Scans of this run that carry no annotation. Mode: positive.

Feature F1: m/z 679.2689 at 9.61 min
677.4084	0.18
675.9593	0.02
675.4395	0.02
664.4730	0.02
663.4550	0.02
632.4175	0.02
631.3982	0.03
620.6829	0.02
367.1370	0.05
366.1373	0.27
365.1344	1.00
338.1089	0.05
337.1036	0.44
166.1168	0.02

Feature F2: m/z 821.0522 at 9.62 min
821.0530	1.00
819.0821	0.18
818.5885	0.25
818.0707	0.22
798.5597	0.05
798.0526	0.11
528.3561	0.04
293.2092	0.04
273.7004	0.04
233.1699	0.05
215.1651	0.04
157.1214	0.07
115.0727	0.05
99.0795	0.04

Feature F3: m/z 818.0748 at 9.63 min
818.0755	0.40
816.1605	0.16
816.0679	0.96
815.5670	1.00
815.0917	0.15
815.0326	0.87
814.5408	0.80
798.0483	0.15
797.5474	0.24
791.5204	0.14
337.1019	0.13
180.0811	0.13
175.1314	0.16
99.0781	0.20

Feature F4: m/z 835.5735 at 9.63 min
835.5782	1.00
833.6164	0.17
833.0933	0.13
831.5783	0.09
784.5364	0.08
783.5185	0.11
782.8381	0.10
337.1026	0.19
244.1657	0.10
207.1231	0.08
175.1345	0.09
159.1371	0.08
117.0904	0.13
87.0424	0.29

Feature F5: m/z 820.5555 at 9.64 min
820.5543	1.00
818.5695	0.27
818.0776	0.25
817.5970	0.05
817.0556	0.11
816.5566	0.14
798.0515	0.07
797.5521	0.13
764.1779	0.05
551.9694	0.04
429.2797	0.06
215.1614	0.07
157.1176	0.12
115.0733	0.06

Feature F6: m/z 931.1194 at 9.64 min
931.1193	1.00
929.1630	0.31
928.6450	0.40
928.1385	0.28
927.1747	0.09
908.6224	0.07
908.1268	0.18
907.6130	0.12
880.6187	0.04
447.2925	0.04
389.2366	0.04
322.7363	0.04
233.1773	0.05
87.0416	0.10

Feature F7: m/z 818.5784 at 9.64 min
818.5874	0.56
817.0682	0.19
816.5622	0.62
816.0584	0.55
815.5500	1.00
815.0491	0.69
814.5327	0.27
798.0458	0.23
797.5493	0.21
764.5422	0.15
371.2471	0.17
337.1059	0.29
175.1292	0.17
157.1190	0.26

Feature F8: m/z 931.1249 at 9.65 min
931.1254	1.00
929.1514	0.29
928.6436	0.35
928.1462	0.30
927.2035	0.03
908.6314	0.03
908.1216	0.07
907.6210	0.08
445.2762	0.02
273.1830	0.04
145.0857	0.03
117.0905	0.04
101.0950	0.03
87.0432	0.12

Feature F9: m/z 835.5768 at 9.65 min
835.5779	1.00
833.6535	0.10
833.6086	0.16
833.0936	0.08
814.5654	0.06
784.2037	0.11
783.5328	0.06
490.3495	0.06
337.1063	0.19
273.1865	0.10
175.1344	0.07
157.1221	0.08
117.0872	0.08
81.0301	0.14

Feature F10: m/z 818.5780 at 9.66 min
818.5778	0.60
817.0538	0.23
816.7238	0.10
816.5726	0.24
816.0676	1.00
815.5571	0.78
815.0389	0.88
814.5275	0.35
351.2473	0.10
337.1062	0.28
235.1558	0.14
157.1173	0.14
117.0916	0.14
99.0787	0.13

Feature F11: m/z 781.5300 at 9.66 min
781.5251	0.57
779.8884	1.00
779.5615	0.30
779.5120	0.24
778.5273	0.25
777.5379	0.25
767.8640	0.21
337.0962	0.21
258.1618	0.21
229.1483	0.28
203.1274	0.30
175.1323	0.25
145.0907	0.24
87.0418	0.62

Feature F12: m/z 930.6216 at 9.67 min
930.6226	1.00
928.6467	0.22
928.1458	0.23
927.6729	0.02
926.6769	0.03
908.6177	0.04
908.1235	0.10
907.6107	0.09
878.5963	0.02
365.1337	0.02
203.1263	0.04
175.1316	0.03
88.0469	0.03
87.0424	0.10

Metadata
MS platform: maXis
Sample: run type: blank
Title: Danone fermentation study
Keywords: fecal, fermentation, fermented foods
MassIVE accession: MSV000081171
